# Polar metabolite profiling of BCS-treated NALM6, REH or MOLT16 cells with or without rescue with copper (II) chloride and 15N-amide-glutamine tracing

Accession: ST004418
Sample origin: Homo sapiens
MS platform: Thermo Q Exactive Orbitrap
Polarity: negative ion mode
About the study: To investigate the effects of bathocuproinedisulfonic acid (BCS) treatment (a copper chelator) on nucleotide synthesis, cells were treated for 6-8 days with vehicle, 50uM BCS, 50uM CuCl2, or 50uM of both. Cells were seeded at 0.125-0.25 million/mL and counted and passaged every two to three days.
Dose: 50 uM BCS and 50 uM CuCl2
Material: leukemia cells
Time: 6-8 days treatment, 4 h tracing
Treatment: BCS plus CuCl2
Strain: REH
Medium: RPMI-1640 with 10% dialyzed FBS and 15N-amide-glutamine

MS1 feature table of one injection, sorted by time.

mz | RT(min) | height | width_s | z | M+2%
140.992 | 3.97 | 1.0e6 | 7 | - | -
306.843 | 3.97 | 8.7e5 | 16 | - | -
258.008 | 3.99 | 1.7e6 | 12 | - | -
127.973 | 3.99 | 1.5e6 | 20 | - | -
395.015 | 3.99 | 1.5e6 | 15 | - | -
185.962 | 3.99 | 1.4e6 | 12 | - | -
812.921 | 3.99 | 1.3e6 | 10 | - | -
194.012 | 3.99 | 1.2e6 | 6 | - | -
168.968 | 3.99 | 1.0e6 | 6 | - | -
200.985 | 3.99 | 9.5e5 | 7 | - | -
310.978 | 3.99 | 9.2e5 | 14 | - | -
80.965 | 3.99 | 8.2e5 | 6 | - | -
247.978 | 4.01 | 1.3e6 | 4 | - | -
260.003 | 4.01 | 8.9e5 | 13 | - | -
394.763 | 4.04 | 1.8e6 | 3 | - | -
154.996 | 4.04 | 1.5e6 | 22 | - | -
394.916 | 4.04 | 1.5e6 | 6 | - | -
108.005 | 4.04 | 1.4e6 | 12 | - | -
257.948 | 4.04 | 1.2e6 | 9 | - | -
230.947 | 4.04 | 1.1e6 | 6 | - | -
136.995 | 4.04 | 8.6e5 | 7 | - | -
394.755 | 4.09 | 2.4e6 | 6 | - | -
380.986 | 4.09 | 1.4e6 | 13 | - | -
183.001 | 4.09 | 8.9e5 | 7 | - | -
258.191 | 4.11 | 4.0e5 | 9 | - | -
152.973 | 4.11 | 1.6e6 | 6 | - | -
257.940 | 4.11 | 1.3e6 | 10 | - | -
138.944 | 4.11 | 1.0e6 | 23 | - | -
227.012 | 4.11 | 7.9e5 | 6 | - | -
109.985 | 4.11 | 7.8e5 | 7 | - | -
153.990 | 4.13 | 1.9e6 | 12 | - | -
259.964 | 4.13 | 1.4e6 | 5 | - | -
233.977 | 4.13 | 1.3e6 | 13 | - | -
176.019 | 4.13 | 1.3e6 | 16 | - | -
140.052 | 4.13 | 9.1e5 | 7 | - | -
111.010 | 4.13 | 9.1e5 | 6 | - | -
247.978 | 4.15 | 1.2e6 | 10 | - | -
189.980 | 4.16 | 1.7e6 | 17 | - | -
167.990 | 4.16 | 1.1e6 | 13 | - | -
259.872 | 4.16 | 7.8e5 | 6 | - | -
257.936 | 4.18 | 1.0e6 | 5 | - | -
257.954 | 4.18 | 2.0e6 | 16 | - | -
147.016 | 4.18 | 1.6e6 | 17 | - | -
395.172 | 4.21 | 2.2e6 | 8 | - | -
140.992 | 4.21 | 1.6e6 | 6 | - | -
823.915 | 4.21 | 1.2e6 | 10 | - | -
233.987 | 4.21 | 1.2e6 | 7 | - | -
126.988 | 4.21 | 1.1e6 | 10 | - | -
202.015 | 4.21 | 1.0e6 | 9 | - | -
176.985 | 4.23 | 1.6e6 | 13 | - | -
205.983 | 4.23 | 1.4e6 | 7 | - | -
307.130 | 4.23 | 1.2e6 | 3 | - | -
205.975 | 4.26 | 2.6e6 | 13 | - | -
218.991 | 4.26 | 1.9e6 | 7 | - | -
277.990 | 4.26 | 1.2e6 | 12 | - | -
422.997 | 4.26 | 1.1e6 | 9 | - | -
154.996 | 4.28 | 2.1e6 | 23 | - | -
229.999 | 4.28 | 1.7e6 | 4 | - | -
128.966 | 4.28 | 1.5e6 | 19 | - | -
261.991 | 4.30 | 1.5e6 | 19 | - | -
258.191 | 4.30 | 5.1e5 | 12 | - | -
258.025 | 4.30 | 1.8e6 | 11 | - | -
138.944 | 4.30 | 1.2e6 | 9 | - | -
258.875 | 4.30 | 1.1e6 | 9 | - | -
230.976 | 4.30 | 1.1e6 | 6 | - | -
306.844 | 4.32 | 1.1e6 | 10 | - | -
255.241 | 4.32 | 5.1e5 | 17 | - | -
307.004 | 4.33 | 2.5e6 | 21 | - | -
140.992 | 4.33 | 2.0e6 | 19 | - | -
147.016 | 4.33 | 1.8e6 | 6 | - | -
380.986 | 4.33 | 1.3e6 | 7 | - | -
197.008 | 4.33 | 1.1e6 | 6 | - | -
379.007 | 4.33 | 1.0e6 | 7 | - | -
76.748 | 4.33 | 8.3e5 | 6 | - | -
625.950 | 4.35 | 2.0e6 | 6 | - | -
257.877 | 4.35 | 2.1e6 | 6 | - | -
257.948 | 4.35 | 1.9e6 | 14 | - | -
364.992 | 4.35 | 1.4e6 | 9 | - | -
80.980 | 4.35 | 1.1e6 | 6 | - | -
259.094 | 4.35 | 8.2e5 | 10 | - | -
257.940 | 4.37 | 1.4e6 | 6 | - | -
87.996 | 4.38 | 2.4e6 | 9 | - | -
259.970 | 4.38 | 2.4e6 | 17 | - | -
200.985 | 4.38 | 1.5e6 | 6 | - | -
153.068 | 4.38 | 1.4e6 | 12 | - | -
394.752 | 4.40 | 2.3e6 | 4 | - | -
394.924 | 4.40 | 1.9e6 | 22 | - | -
230.996 | 4.40 | 1.2e6 | 7 | - | -
198.015 | 4.40 | 1.6e6 | 14 | - | -
395.008 | 4.42 | 2.7e6 | 12 | - | -
275.014 | 4.42 | 1.8e6 | 4 | - | -
306.842 | 4.42 | 1.5e6 | 5 | - | -
173.027 | 4.42 | 1.5e6 | 12 | - | -
140.052 | 4.42 | 1.2e6 | 7 | - | -
310.978 | 4.42 | 1.0e6 | 10 | - | -
173.008 | 4.45 | 2.2e6 | 19 | - | -
227.001 | 4.45 | 1.5e6 | 4 | - | -
155.968 | 4.45 | 1.5e6 | 9 | - | -
126.988 | 4.45 | 1.5e6 | 13 | - | -
258.999 | 4.47 | 1.1e6 | 7 | - | -
189.980 | 4.47 | 2.4e6 | 22 | - | -
194.012 | 4.47 | 1.9e6 | 19 | - | -
147.016 | 4.47 | 1.7e6 | 12 | - | -
245.972 | 4.47 | 1.5e6 | 9 | - | -
123.016 | 4.50 | 2.2e6 | 7 | - | -
380.986 | 4.50 | 2.1e6 | 6 | - | -
244.008 | 4.50 | 8.9e5 | 7 | - | -
259.097 | 4.50 | 8.5e5 | 4 | - | -
255.241 | 4.54 | 5.1e5 | 23 | - | -
139.025 | 4.55 | 1.7e6 | 6 | - | -
246.970 | 4.55 | 1.1e6 | 9 | - | -
307.000 | 4.57 | 2.3e6 | 4 | - | -
87.996 | 4.57 | 2.1e6 | 6 | - | -
139.031 | 4.57 | 1.9e6 | 51 | - | -
258.024 | 4.57 | 1.8e6 | 6 | - | -
229.999 | 4.57 | 1.7e6 | 4 | - | -
182.011 | 4.57 | 1.7e6 | 9 | - | -
243.991 | 4.59 | 9.8e5 | 7 | - | -
261.226 | 4.59 | 9.1e5 | 29 | - | -
306.962 | 4.59 | 1.9e6 | 4 | - | -
198.987 | 4.59 | 1.7e6 | 10 | - | -
230.996 | 4.59 | 1.6e6 | 5 | - | -
236.969 | 4.59 | 1.1e6 | 10 | - | -
258.088 | 4.64 | 2.3e6 | 4 | - | -
173.008 | 4.64 | 2.6e6 | 22 | - | -
200.984 | 4.64 | 2.2e6 | 17 | - | -
213.988 | 4.64 | 1.8e6 | 6 | - | -
215.988 | 4.67 | 2.0e6 | 16 | - | -
303.007 | 4.67 | 6.9e5 | 9 | - | -
394.764 | 4.71 | 2.0e6 | 7 | - | -
176.985 | 4.71 | 2.7e6 | 30 | - | -
257.935 | 4.71 | 2.5e6 | 6 | - | -
139.025 | 4.71 | 2.2e6 | 13 | - | -
140.992 | 4.71 | 1.8e6 | 12 | - | -
261.991 | 4.71 | 1.7e6 | 19 | - | -
382.948 | 4.71 | 1.7e6 | 6 | - | -
201.998 | 4.71 | 1.5e6 | 10 | - | -
258.028 | 4.74 | 2.0e6 | 12 | - | -
135.058 | 4.74 | 1.9e6 | 6 | - | -
168.047 | 4.76 | 2.7e6 | 23 | - | -
154.997 | 4.76 | 2.4e6 | 10 | - | -
394.916 | 4.76 | 1.8e6 | 16 | - | -
140.052 | 4.76 | 1.5e6 | 7 | - | -
243.991 | 4.79 | 1.7e6 | 7 | - | -
395.023 | 4.79 | 1.7e6 | 4 | - | -
258.020 | 4.79 | 1.5e6 | 8 | - | -
259.094 | 4.79 | 1.5e6 | 10 | - | -
236.970 | 4.79 | 8.9e5 | 6 | - | -
257.937 | 4.81 | 1.9e6 | 13 | - | -
258.016 | 4.81 | 1.8e6 | 19 | - | -
303.984 | 4.84 | 1.8e6 | 6 | - | -
307.130 | 4.84 | 1.5e6 | 20 | - | -
76.748 | 4.84 | 1.5e6 | 10 | - | -
258.031 | 4.84 | 1.5e6 | 10 | - | -
302.015 | 4.84 | 1.2e6 | 6 | - | -
258.025 | 4.86 | 2.5e6 | 8 | - | -
274.001 | 4.86 | 2.5e6 | 7 | - | -
247.978 | 4.86 | 1.8e6 | 25 | - | -
257.944 | 4.86 | 1.5e6 | 7 | - | -
258.875 | 4.86 | 1.5e6 | 7 | - | -
246.970 | 4.86 | 1.4e6 | 4 | - | -
218.991 | 4.88 | 2.0e6 | 9 | - | -
139.025 | 4.91 | 2.5e6 | 6 | - | -
259.965 | 4.91 | 1.8e6 | 16 | - | -
230.996 | 4.91 | 1.8e6 | 16 | - | -
233.978 | 4.93 | 2.5e6 | 19 | - | -
286.972 | 4.93 | 2.0e6 | 4 | - | -
142.964 | 4.93 | 1.4e6 | 6 | - | -
259.873 | 4.93 | 8.9e5 | 14 | - | -
207.983 | 4.96 | 2.6e6 | 28 | - | -
302.015 | 4.96 | 1.3e6 | 5 | - | -
215.988 | 4.98 | 2.4e6 | 17 | - | -
198.015 | 4.98 | 2.1e6 | 12 | - | -
259.998 | 5.00 | 9.3e5 | 7 | - | -
213.988 | 5.00 | 2.0e6 | 9 | - | -
153.990 | 5.03 | 2.6e6 | 13 | - | -
138.944 | 5.03 | 1.6e6 | 19 | - | -
261.226 | 5.05 | 1.2e6 | 25 | - | -
259.966 | 5.05 | 1.8e6 | 6 | - | -
227.001 | 5.05 | 1.7e6 | 6 | - | -
292.966 | 5.05 | 1.4e6 | 7 | - | -
286.972 | 5.05 | 1.3e6 | 6 | - | -
129.021 | 5.08 | 2.3e6 | 19 | - | -
139.031 | 5.08 | 1.9e6 | 6 | - | -
274.001 | 5.08 | 1.8e6 | 8 | - | -
258.876 | 5.08 | 1.3e6 | 6 | - | -
201.998 | 5.10 | 2.0e6 | 6 | - | -
307.129 | 5.10 | 1.7e6 | 38 | - | -
258.191 | 5.12 | 7.5e5 | 15 | - | -
259.003 | 5.13 | 2.1e6 | 6 | - | -
141.987 | 5.13 | 2.1e6 | 9 | - | -
236.969 | 5.13 | 1.4e6 | 9 | - | -
146.009 | 5.13 | 1.4e6 | 7 | - | -
395.167 | 5.15 | 2.3e6 | 7 | - | -
262.978 | 5.15 | 1.2e6 | 4 | - | -
88.106 | 5.17 | 1.8e6 | 6 | - | -
394.876 | 5.17 | 1.3e6 | 8 | - | -
154.998 | 5.20 | 2.6e6 | 13 | - | -
218.991 | 5.20 | 2.1e6 | 7 | - | -
305.979 | 5.20 | 1.8e6 | 54 | - | -
261.227 | 5.22 | 1.1e6 | 29 | - | -
286.972 | 5.22 | 1.0e6 | 6 | - | -
140.992 | 5.25 | 2.6e6 | 29 | - | -
155.978 | 5.25 | 2.3e6 | 16 | - | -
243.991 | 5.25 | 1.6e6 | 12 | - | -
189.980 | 5.27 | 2.5e6 | 15 | - | -
139.031 | 5.27 | 2.0e6 | 7 | - | -
380.986 | 5.27 | 1.8e6 | 7 | - | -
302.015 | 5.27 | 1.5e6 | 16 | - | -
241.975 | 5.30 | 2.4e6 | 13 | - | -
229.999 | 5.30 | 2.0e6 | 3 | - | -
255.241 | 5.31 | 5.8e5 | 6 | - | -
138.944 | 5.32 | 2.0e6 | 10 | - | -
306.845 | 5.32 | 1.7e6 | 19 | - | -
197.007 | 5.34 | 2.0e6 | 13 | - | -
201.998 | 5.34 | 1.7e6 | 6 | - | -
396.176 | 5.34 | 9.7e5 | 6 | - | -
364.992 | 5.36 | 1.5e6 | 9 | - | -
246.986 | 5.37 | 2.4e6 | 28 | - | -
76.748 | 5.37 | 1.2e6 | 10 | - | -
260.096 | 5.37 | 1.2e6 | 10 | - | -
233.978 | 5.39 | 1.7e6 | 3 | - | -
230.995 | 5.39 | 1.4e6 | 9 | - | -
88.107 | 5.39 | 2.3e6 | 9 | - | -
306.840 | 5.39 | 1.6e6 | 6 | - | -
200.985 | 5.39 | 1.5e6 | 6 | - | -
227.012 | 5.39 | 1.0e6 | 12 | - | -
307.000 | 5.41 | 1.9e6 | 6 | - | -
259.964 | 5.42 | 2.1e6 | 15 | - | -
170.992 | 5.42 | 1.8e6 | 16 | - | -
258.875 | 5.42 | 1.3e6 | 13 | - | -
198.987 | 5.44 | 2.2e6 | 6 | - | -
176.019 | 5.44 | 2.0e6 | 9 | - | -
201.007 | 5.44 | 1.3e6 | 7 | - | -
258.012 | 5.46 | 2.3e6 | 4 | - | -
141.987 | 5.46 | 2.3e6 | 13 | - | -
151.995 | 5.46 | 1.3e6 | 6 | - | -
259.096 | 5.49 | 2.1e6 | 22 | - | -
263.972 | 5.49 | 1.9e6 | 12 | - | -
286.972 | 5.51 | 1.6e6 | 6 | - | -
259.966 | 5.51 | 1.1e6 | 7 | - | -
241.975 | 5.56 | 2.1e6 | 10 | - | -
246.970 | 5.60 | 1.1e6 | 6 | - | -
88.107 | 5.61 | 2.2e6 | 6 | - | -
259.964 | 5.61 | 1.4e6 | 7 | - | -
260.096 | 5.61 | 1.4e6 | 7 | - | -
140.052 | 5.63 | 2.3e6 | 9 | - | -
310.978 | 5.63 | 2.1e6 | 10 | - | -
108.005 | 5.63 | 2.0e6 | 22 | - | -
243.991 | 5.63 | 1.5e6 | 3 | - | -
302.015 | 5.63 | 1.2e6 | 7 | - | -
236.969 | 5.63 | 1.0e6 | 4 | - | -
198.015 | 5.66 | 2.0e6 | 9 | - | -
306.846 | 5.66 | 1.4e6 | 18 | - | -
258.191 | 5.68 | 6.4e5 | 22 | - | -
168.047 | 5.68 | 2.7e6 | 13 | - | -
233.978 | 5.68 | 2.2e6 | 13 | - | -
138.944 | 5.68 | 1.8e6 | 13 | - | -
259.966 | 5.68 | 1.3e6 | 16 | - | -
395.762 | 5.68 | 9.0e5 | 6 | - | -
229.976 | 5.71 | 2.1e6 | 6 | - | -
230.995 | 5.71 | 1.9e6 | 6 | - | -
139.031 | 5.73 | 1.7e6 | 9 | - | -
198.987 | 5.73 | 1.4e6 | 9 | - | -
228.009 | 5.73 | 1.4e6 | 9 | - | -
141.987 | 5.73 | 1.4e6 | 9 | - | -
259.095 | 5.73 | 8.5e5 | 9 | - | -
257.952 | 5.75 | 1.6e6 | 5 | - | -
205.983 | 5.75 | 1.5e6 | 9 | - | -
78.906 | 5.75 | 1.5e6 | 7 | - | -
138.944 | 5.75 | 1.2e6 | 10 | - | -
306.842 | 5.75 | 9.2e5 | 4 | - | -
198.016 | 5.78 | 2.4e6 | 17 | - | -
291.975 | 5.78 | 1.9e6 | 9 | - | -
138.970 | 5.78 | 1.6e6 | 6 | - | -
258.028 | 5.78 | 9.5e5 | 3 | - | -
413.085 | 5.80 | 1.5e6 | 7 | - | -
416.948 | 5.80 | 1.1e6 | 9 | - | -
277.944 | 5.80 | 2.7e6 | 3 | - | -
307.004 | 5.80 | 2.4e6 | 7 | - | -
245.972 | 5.80 | 2.1e6 | 5 | - | -
382.966 | 5.80 | 1.7e6 | 12 | - | -
427.941 | 5.80 | 1.5e6 | 7 | - | -
126.970 | 5.80 | 1.4e6 | 9 | - | -
436.046 | 5.80 | 5.5e5 | 5 | - | -
395.179 | 5.83 | 2.1e6 | 4 | - | -
259.971 | 5.83 | 2.0e6 | 9 | - | -
175.977 | 5.83 | 1.2e6 | 7 | - | -
108.005 | 5.83 | 1.2e6 | 15 | - | -
230.010 | 5.83 | 1.1e6 | 4 | - | -
122.026 | 5.83 | 1.0e6 | 6 | - | -
151.995 | 5.83 | 8.1e5 | 6 | - | -
302.015 | 5.83 | 8.0e5 | 9 | - | -
428.933 | 5.85 | 1.5e6 | 4 | - | -
182.996 | 5.85 | 1.3e6 | 12 | - | -
137.106 | 5.88 | 2.6e6 | 17 | - | -
395.015 | 5.88 | 1.4e6 | 13 | - | -
154.997 | 5.88 | 1.2e6 | 9 | - | -
255.234 | 5.88 | 1.1e6 | 3 | - | -
259.003 | 5.90 | 3.2e5 | 6 | - | -
183.001 | 5.92 | 2.0e6 | 19 | - | -
80.965 | 5.92 | 1.9e6 | 26 | - | -
165.998 | 5.92 | 1.1e6 | 17 | - | -
246.006 | 5.92 | 5.3e5 | 13 | - | -
226.010 | 5.95 | 2.1e6 | 7 | - | -
106.997 | 5.95 | 2.1e6 | 6 | - | -
112.989 | 5.95 | 9.7e5 | 10 | - | -
228.009 | 5.95 | 8.6e5 | 7 | - | -
198.987 | 5.95 | 6.9e5 | 6 | - | -
259.966 | 5.95 | 6.4e5 | 6 | - | -
292.966 | 5.95 | 5.9e5 | 7 | - | -
200.985 | 5.95 | 5.7e5 | 7 | - | -
258.021 | 5.95 | 5.4e5 | 9 | - | -
260.003 | 5.95 | 4.8e5 | 4 | - | -
260.096 | 5.95 | 4.5e5 | 6 | - | -
260.969 | 5.97 | 1.4e6 | 4 | - | -
258.012 | 5.97 | 9.0e5 | 5 | - | -
78.906 | 5.97 | 7.1e5 | 12 | - | -
154.983 | 5.97 | 6.8e5 | 10 | - | -
286.972 | 5.97 | 6.6e5 | 16 | - | -
241.975 | 5.97 | 6.2e5 | 10 | - | -
257.944 | 5.97 | 5.0e5 | 10 | - | -
259.095 | 5.97 | 4.8e5 | 7 | - | -
380.986 | 5.99 | 2.4e6 | 17 | - | -
245.972 | 5.99 | 2.4e6 | 3 | - | -
641.945 | 5.99 | 2.0e6 | 8 | - | -
410.961 | 5.99 | 2.0e6 | 3 | - | -
274.001 | 5.99 | 1.7e6 | 4 | - | -
492.933 | 5.99 | 1.4e6 | 6 | - | -
244.008 | 5.99 | 5.1e5 | 9 | - | -
307.004 | 6.00 | 2.0e6 | 7 | - | -
286.920 | 6.00 | 1.7e6 | 7 | - | -
379.979 | 6.00 | 1.4e6 | 5 | - | -
257.956 | 6.00 | 8.6e5 | 6 | - | -
378.970 | 6.00 | 7.3e5 | 9 | - | -
338.958 | 6.00 | 5.5e5 | 3 | - | -
205.992 | 6.02 | 4.9e5 | 7 | - | -
258.093 | 6.04 | 2.4e6 | 4 | - | -
109.042 | 6.04 | 1.3e6 | 4 | - | -
198.987 | 6.04 | 6.0e5 | 15 | - | -
168.047 | 6.04 | 5.9e5 | 23 | - | -
129.032 | 6.04 | 5.5e5 | 7 | - | -
319.003 | 6.04 | 5.2e5 | 6 | - | -
410.960 | 6.07 | 2.4e6 | 3 | - | -
229.978 | 6.07 | 2.3e6 | 3 | - | -
197.482 | 6.07 | 1.6e6 | 20 | - | -
122.027 | 6.07 | 9.2e5 | 7 | - | -
257.952 | 6.07 | 7.1e5 | 6 | - | -
336.020 | 6.07 | 5.9e5 | 7 | - | -
151.995 | 6.07 | 5.1e5 | 12 | - | -
138.944 | 6.07 | 4.2e5 | 6 | - | -
246.986 | 6.07 | 4.0e5 | 7 | - | -
398.968 | 6.09 | 2.5e6 | 4 | - | -
394.923 | 6.09 | 2.5e6 | 3 | - | -
321.985 | 6.09 | 2.3e6 | 4 | - | -
261.996 | 6.09 | 2.0e6 | 3 | - | -
395.180 | 6.09 | 1.9e6 | 4 | - | -
306.967 | 6.09 | 1.9e6 | 12 | - | -
277.996 | 6.09 | 1.8e6 | 7 | - | -
390.038 | 6.09 | 1.5e6 | 4 | - | -
276.017 | 6.09 | 1.3e6 | 6 | - | -
382.967 | 6.09 | 1.1e6 | 4 | - | -
245.016 | 6.09 | 1.1e6 | 6 | - | -
306.844 | 6.09 | 6.8e5 | 3 | - | -
76.748 | 6.09 | 6.8e5 | 6 | - | -
82.996 | 6.09 | 4.8e5 | 6 | - | -
310.978 | 6.09 | 4.7e5 | 6 | - | -
140.992 | 6.09 | 4.7e5 | 9 | - | -
170.993 | 6.09 | 4.6e5 | 6 | - | -
288.975 | 6.09 | 3.4e5 | 7 | - | -
302.014 | 6.09 | 3.4e5 | 7 | - | -
258.095 | 6.11 | 1.4e6 | 6 | - | -
135.988 | 6.12 | 2.7e6 | 17 | - | -
258.979 | 6.12 | 2.4e6 | 7 | - | -
106.042 | 6.12 | 2.1e6 | 9 | - | -
145.016 | 6.12 | 1.4e6 | 7 | - | -
212.076 | 6.12 | 7.2e5 | 10 | - | -
184.024 | 6.12 | 7.0e5 | 22 | - | -
262.984 | 6.12 | 6.2e5 | 7 | - | -
258.092 | 6.14 | 2.3e6 | 10 | - | -
243.991 | 6.14 | 1.1e6 | 9 | - | -
228.008 | 6.14 | 7.2e5 | 7 | - | -
207.983 | 6.14 | 5.9e5 | 15 | - | -
115.005 | 6.14 | 4.4e5 | 10 | - | -
258.029 | 6.17 | 4.8e5 | 7 | - | -
257.939 | 6.17 | 4.6e5 | 6 | - | -
85.030 | 6.19 | 2.6e6 | 19 | - | -
94.996 | 6.19 | 1.1e6 | 15 | - | -
102.020 | 6.21 | 1.8e6 | 10 | - | -
245.972 | 6.24 | 1.3e6 | 7 | - | -
101.025 | 6.24 | 1.2e6 | 13 | - | -
87.009 | 6.24 | 1.1e6 | 16 | - | -
71.014 | 6.24 | 9.9e5 | 12 | - | -
306.967 | 6.24 | 9.5e5 | 4 | - | -
153.990 | 6.24 | 6.8e5 | 6 | - | -
257.960 | 6.24 | 6.7e5 | 15 | - | -
257.956 | 6.24 | 6.4e5 | 6 | - | -
383.047 | 6.24 | 5.0e5 | 5 | - | -
409.044 | 6.26 | 1.9e6 | 5 | - | -
395.179 | 6.26 | 1.9e6 | 4 | 1 | -
